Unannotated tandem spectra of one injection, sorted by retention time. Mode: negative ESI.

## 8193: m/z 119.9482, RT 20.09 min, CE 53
mz 61.9883 intens 100 / mz 71.0237 intens 4 / mz 104.0155 intens 4 / mz 109.9707 intens 4

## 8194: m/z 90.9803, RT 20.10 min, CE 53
mz 50.6546 intens 71 / mz 51.8166 intens 68 / mz 65.3452 intens 100 / mz 71.4424 intens 79 / mz 73.2561 intens 94

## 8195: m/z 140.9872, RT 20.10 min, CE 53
mz 57.6967 intens 59 / mz 69.8169 intens 54 / mz 89.2441 intens 61 / mz 91.9907 intens 100 / mz 94.6381 intens 82 / mz 94.8286 intens 54 / mz 94.9448 intens 66 / mz 107.7133 intens 74

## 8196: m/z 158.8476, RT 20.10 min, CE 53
mz 54.0852 intens 41 / mz 104.0016 intens 43 / mz 157.1859 intens 47 / mz 158.8476 intens 100

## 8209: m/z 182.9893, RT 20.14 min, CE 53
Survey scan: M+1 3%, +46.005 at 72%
mz 68.9958 intens 100 / mz 112.9870 intens 25

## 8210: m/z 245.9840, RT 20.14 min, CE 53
mz 54.0666 intens 2 / mz 61.9883 intens 100 / mz 91.9890 intens 2 / mz 178.9082 intens 2

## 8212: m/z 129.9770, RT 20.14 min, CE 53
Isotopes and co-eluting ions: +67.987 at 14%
mz 61.9883 intens 100 / mz 88.0413 intens 4 / mz 91.9908 intens 3 / mz 97.0831 intens 3

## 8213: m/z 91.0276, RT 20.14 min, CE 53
mz 53.4408 intens 87 / mz 76.8350 intens 100

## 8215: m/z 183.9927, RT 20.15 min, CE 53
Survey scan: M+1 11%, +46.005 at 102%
mz 54.9432 intens 10 / mz 57.9754 intens 27 / mz 68.9957 intens 100 / mz 69.9992 intens 49 / mz 91.9922 intens 28 / mz 113.9902 intens 30

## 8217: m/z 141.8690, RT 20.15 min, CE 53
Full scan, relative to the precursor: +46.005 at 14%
mz 85.9892 intens 39 / mz 91.9909 intens 100 / mz 134.4912 intens 48

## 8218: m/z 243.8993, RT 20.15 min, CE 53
mz 61.9883 intens 100 / mz 91.9916 intens 47 / mz 136.8761 intens 20 / mz 148.1226 intens 21 / mz 206.9130 intens 25

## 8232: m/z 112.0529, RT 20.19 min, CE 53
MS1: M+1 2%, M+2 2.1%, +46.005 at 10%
mz 51.9381 intens 3 / mz 72.1027 intens 5 / mz 91.9927 intens 6 / mz 112.0530 intens 100

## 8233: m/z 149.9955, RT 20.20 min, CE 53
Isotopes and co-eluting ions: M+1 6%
mz 51.9413 intens 45 / mz 71.9801 intens 63 / mz 78.8766 intens 56 / mz 149.9961 intens 100

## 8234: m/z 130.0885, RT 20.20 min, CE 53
mz 54.1284 intens 3 / mz 61.9883 intens 100 / mz 71.7345 intens 3 / mz 88.0411 intens 6 / mz 110.4831 intens 4 / mz 127.7789 intens 3 / mz 130.0886 intens 7

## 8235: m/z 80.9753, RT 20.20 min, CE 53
mz 52.7747 intens 88 / mz 54.0422 intens 100 / mz 74.7574 intens 93

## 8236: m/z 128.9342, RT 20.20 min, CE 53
mz 60.8970 intens 18 / mz 84.9436 intens 100 / mz 91.9924 intens 35 / mz 103.0025 intens 18

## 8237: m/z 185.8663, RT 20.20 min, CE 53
mz 57.9755 intens 27 / mz 61.9883 intens 100 / mz 91.9894 intens 29 / mz 98.8512 intens 17 / mz 122.1496 intens 20 / mz 139.8740 intens 85 / mz 157.8846 intens 57

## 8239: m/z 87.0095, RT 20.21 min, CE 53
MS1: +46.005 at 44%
mz 53.6902 intens 94 / mz 65.8414 intens 100

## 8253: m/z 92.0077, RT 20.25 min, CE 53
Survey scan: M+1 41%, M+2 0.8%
mz 50.6642 intens 100 / mz 59.8841 intens 82 / mz 90.3127 intens 100

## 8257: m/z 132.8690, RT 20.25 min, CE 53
mz 66.9805 intens 13 / mz 68.9959 intens 73 / mz 91.9927 intens 21 / mz 132.8689 intens 100

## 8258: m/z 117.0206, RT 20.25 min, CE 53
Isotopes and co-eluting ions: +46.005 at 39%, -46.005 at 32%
mz 73.0296 intens 100 / mz 73.1433 intens 14 / mz 89.6225 intens 14 / mz 91.9930 intens 19 / mz 96.4908 intens 16

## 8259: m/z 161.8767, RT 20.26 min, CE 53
mz 52.8735 intens 27 / mz 53.7217 intens 28 / mz 65.0330 intens 30 / mz 143.8668 intens 100

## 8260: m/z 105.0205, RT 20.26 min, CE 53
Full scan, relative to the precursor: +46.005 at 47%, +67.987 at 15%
mz 51.0807 intens 6 / mz 59.0137 intens 100 / mz 63.0244 intens 7 / mz 98.0504 intens 8

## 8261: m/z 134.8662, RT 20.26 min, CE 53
mz 58.0688 intens 7 / mz 65.0144 intens 51 / mz 66.0099 intens 15 / mz 89.0252 intens 21 / mz 91.9924 intens 9 / mz 92.0261 intens 100 / mz 134.8669 intens 64

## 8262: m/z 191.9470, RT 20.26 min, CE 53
mz 61.9883 intens 100 / mz 145.8641 intens 26 / mz 163.8740 intens 21 / mz 173.0931 intens 5

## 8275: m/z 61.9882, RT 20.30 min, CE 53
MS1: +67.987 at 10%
mz 61.9883 intens 100

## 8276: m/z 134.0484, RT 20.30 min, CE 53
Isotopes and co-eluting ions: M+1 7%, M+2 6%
mz 52.2513 intens 17 / mz 71.8706 intens 18 / mz 78.4398 intens 17 / mz 86.7194 intens 16 / mz 90.9821 intens 19 / mz 107.0376 intens 53 / mz 134.0481 intens 100

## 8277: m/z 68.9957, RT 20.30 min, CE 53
mz 54.1961 intens 91 / mz 55.1123 intens 100

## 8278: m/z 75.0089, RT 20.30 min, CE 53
mz 50.9315 intens 10 / mz 52.5214 intens 10 / mz 54.4533 intens 12 / mz 71.9304 intens 12 / mz 75.0090 intens 100

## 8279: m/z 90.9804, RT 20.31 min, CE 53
mz 59.8768 intens 100 / mz 66.2671 intens 97

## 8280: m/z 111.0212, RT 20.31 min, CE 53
mz 58.1634 intens 58 / mz 72.3970 intens 57 / mz 73.3322 intens 58 / mz 91.9933 intens 100 / mz 92.9063 intens 65 / mz 111.0211 intens 97

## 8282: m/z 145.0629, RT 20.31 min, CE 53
mz 55.3053 intens 90 / mz 57.7137 intens 94 / mz 68.8769 intens 85 / mz 69.5234 intens 85 / mz 77.0618 intens 92 / mz 85.9363 intens 100 / mz 91.9939 intens 95

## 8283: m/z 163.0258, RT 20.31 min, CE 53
mz 59.9047 intens 28 / mz 61.9883 intens 100 / mz 81.8903 intens 32 / mz 91.9885 intens 37

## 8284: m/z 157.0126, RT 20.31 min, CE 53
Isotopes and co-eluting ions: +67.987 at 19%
mz 56.5329 intens 38 / mz 78.0086 intens 43 / mz 82.0042 intens 49 / mz 86.7128 intens 50 / mz 87.4373 intens 44 / mz 89.0251 intens 100 / mz 97.6732 intens 47

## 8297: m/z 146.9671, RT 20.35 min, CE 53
mz 61.9883 intens 100

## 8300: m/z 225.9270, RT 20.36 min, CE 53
mz 56.0094 intens 6 / mz 56.8852 intens 9 / mz 61.9882 intens 100 / mz 62.8655 intens 8 / mz 66.5221 intens 6 / mz 125.0219 intens 7

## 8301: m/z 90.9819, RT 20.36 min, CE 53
mz 58.5370 intens 81 / mz 75.7020 intens 89 / mz 79.2352 intens 100 / mz 81.5811 intens 83 / mz 82.7933 intens 94

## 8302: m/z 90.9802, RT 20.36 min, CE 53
mz 59.8939 intens 84 / mz 67.0956 intens 75 / mz 69.1141 intens 100 / mz 70.0010 intens 91

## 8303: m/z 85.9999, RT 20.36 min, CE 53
mz 68.4663 intens 39 / mz 86.0001 intens 100

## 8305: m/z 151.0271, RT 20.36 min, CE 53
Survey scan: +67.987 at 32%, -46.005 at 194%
mz 65.2639 intens 40 / mz 70.0086 intens 45 / mz 70.4683 intens 42 / mz 75.5199 intens 48 / mz 80.6993 intens 47 / mz 95.4596 intens 43 / mz 118.0722 intens 44 / mz 151.0278 intens 100

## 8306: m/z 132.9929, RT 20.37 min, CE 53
mz 60.9271 intens 20 / mz 61.9703 intens 18 / mz 68.9959 intens 100 / mz 91.9909 intens 25

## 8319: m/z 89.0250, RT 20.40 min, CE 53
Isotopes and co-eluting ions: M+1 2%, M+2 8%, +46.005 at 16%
mz 53.0596 intens 2 / mz 56.0485 intens 2 / mz 71.0142 intens 3 / mz 87.0091 intens 3 / mz 89.0251 intens 100

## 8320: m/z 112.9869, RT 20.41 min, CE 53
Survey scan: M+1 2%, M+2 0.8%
mz 68.9958 intens 100 / mz 91.9930 intens 2 / mz 112.9875 intens 3

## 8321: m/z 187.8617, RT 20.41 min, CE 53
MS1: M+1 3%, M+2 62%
mz 61.9884 intens 100 / mz 141.8693 intens 67 / mz 150.0458 intens 2 / mz 159.8800 intens 39 / mz 187.8624 intens 4

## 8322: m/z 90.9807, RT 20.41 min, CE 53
mz 51.8003 intens 89 / mz 58.6548 intens 100 / mz 79.7705 intens 100

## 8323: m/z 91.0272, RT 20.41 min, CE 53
mz 50.8153 intens 82 / mz 56.3983 intens 92 / mz 61.9458 intens 78 / mz 75.4211 intens 100

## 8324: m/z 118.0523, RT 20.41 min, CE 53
mz 74.0249 intens 100 / mz 107.3157 intens 49

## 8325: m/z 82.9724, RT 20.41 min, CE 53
mz 51.0517 intens 75 / mz 57.1759 intens 88 / mz 59.6453 intens 84 / mz 71.7526 intens 87 / mz 77.0658 intens 100

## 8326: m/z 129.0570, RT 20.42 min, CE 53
mz 65.4518 intens 19 / mz 74.6460 intens 25 / mz 83.4532 intens 22 / mz 84.9436 intens 100 / mz 91.9915 intens 51 / mz 92.4368 intens 26 / mz 107.8946 intens 21

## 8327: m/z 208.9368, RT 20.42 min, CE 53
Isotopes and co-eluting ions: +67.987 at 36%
mz 50.4133 intens 11 / mz 53.8487 intens 11 / mz 55.6206 intens 12 / mz 58.7499 intens 12 / mz 59.1537 intens 11 / mz 61.9882 intens 100 / mz 91.9914 intens 16 / mz 177.3536 intens 14

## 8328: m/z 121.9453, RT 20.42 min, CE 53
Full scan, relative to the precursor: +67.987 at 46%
mz 61.9885 intens 100 / mz 75.1094 intens 17 / mz 91.9916 intens 22 / mz 94.0306 intens 25 / mz 104.0316 intens 21

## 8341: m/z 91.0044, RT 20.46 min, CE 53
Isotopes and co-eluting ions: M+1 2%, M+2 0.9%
mz 53.5063 intens 88 / mz 71.9006 intens 100 / mz 81.8010 intens 98

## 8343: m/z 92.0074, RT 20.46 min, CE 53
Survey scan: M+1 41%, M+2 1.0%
mz 56.0647 intens 93 / mz 58.0512 intens 100 / mz 66.8242 intens 97

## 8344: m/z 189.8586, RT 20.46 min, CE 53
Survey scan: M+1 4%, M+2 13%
mz 61.9883 intens 100 / mz 62.9533 intens 3 / mz 91.9933 intens 4 / mz 100.9790 intens 3 / mz 124.1543 intens 4 / mz 141.8699 intens 4 / mz 143.8665 intens 62 / mz 161.8771 intens 43 / mz 168.1442 intens 4 / mz 189.8591 intens 6

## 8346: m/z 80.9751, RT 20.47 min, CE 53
mz 51.8021 intens 93 / mz 56.1324 intens 100 / mz 76.9662 intens 87

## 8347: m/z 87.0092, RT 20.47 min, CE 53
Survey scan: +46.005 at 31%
mz 50.9928 intens 100

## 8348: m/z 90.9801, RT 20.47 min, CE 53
mz 50.7941 intens 81 / mz 60.0401 intens 78 / mz 62.4670 intens 92 / mz 81.1828 intens 100 / mz 82.3235 intens 94

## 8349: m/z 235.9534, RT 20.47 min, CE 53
mz 61.9519 intens 4 / mz 61.9883 intens 100 / mz 128.9525 intens 5 / mz 161.0750 intens 5 / mz 165.1887 intens 5

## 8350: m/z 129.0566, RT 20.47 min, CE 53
mz 70.8828 intens 20 / mz 84.9437 intens 100 / mz 91.9920 intens 28 / mz 104.0092 intens 22

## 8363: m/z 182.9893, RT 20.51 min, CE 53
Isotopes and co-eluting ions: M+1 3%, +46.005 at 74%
mz 68.9958 intens 100 / mz 112.9870 intens 23

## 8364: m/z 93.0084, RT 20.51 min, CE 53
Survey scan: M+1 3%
mz 51.2762 intens 65 / mz 55.3903 intens 66 / mz 58.8091 intens 69 / mz 64.9944 intens 79 / mz 65.0146 intens 100 / mz 71.2973 intens 96 / mz 71.6765 intens 78 / mz 87.1478 intens 70 / mz 89.4672 intens 85

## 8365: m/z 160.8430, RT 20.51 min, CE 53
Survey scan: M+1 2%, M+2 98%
mz 51.2035 intens 5 / mz 55.1235 intens 5 / mz 55.4399 intens 6 / mz 91.9921 intens 9 / mz 122.4258 intens 7 / mz 123.5067 intens 6 / mz 130.5878 intens 6 / mz 160.8431 intens 100

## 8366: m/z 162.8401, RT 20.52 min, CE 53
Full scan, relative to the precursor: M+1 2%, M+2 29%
mz 58.4430 intens 4 / mz 61.9883 intens 14 / mz 64.7799 intens 4 / mz 72.5668 intens 4 / mz 81.1717 intens 4 / mz 98.4961 intens 5 / mz 119.2037 intens 6 / mz 130.3424 intens 6 / mz 162.8405 intens 100

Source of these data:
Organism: Mus musculus
Instrument: Thermo Q Exactive Orbitrap
Sample: material: duodenum intestinal content; treatment: vehicle (saline); time: 4 h after injection; treatment group: Vehicle; sample source: Intestinal content; chromatography: HILIC; Merck SeQuant ZIC-HILIC (150 x 2.1 mm, 5 µm)
Data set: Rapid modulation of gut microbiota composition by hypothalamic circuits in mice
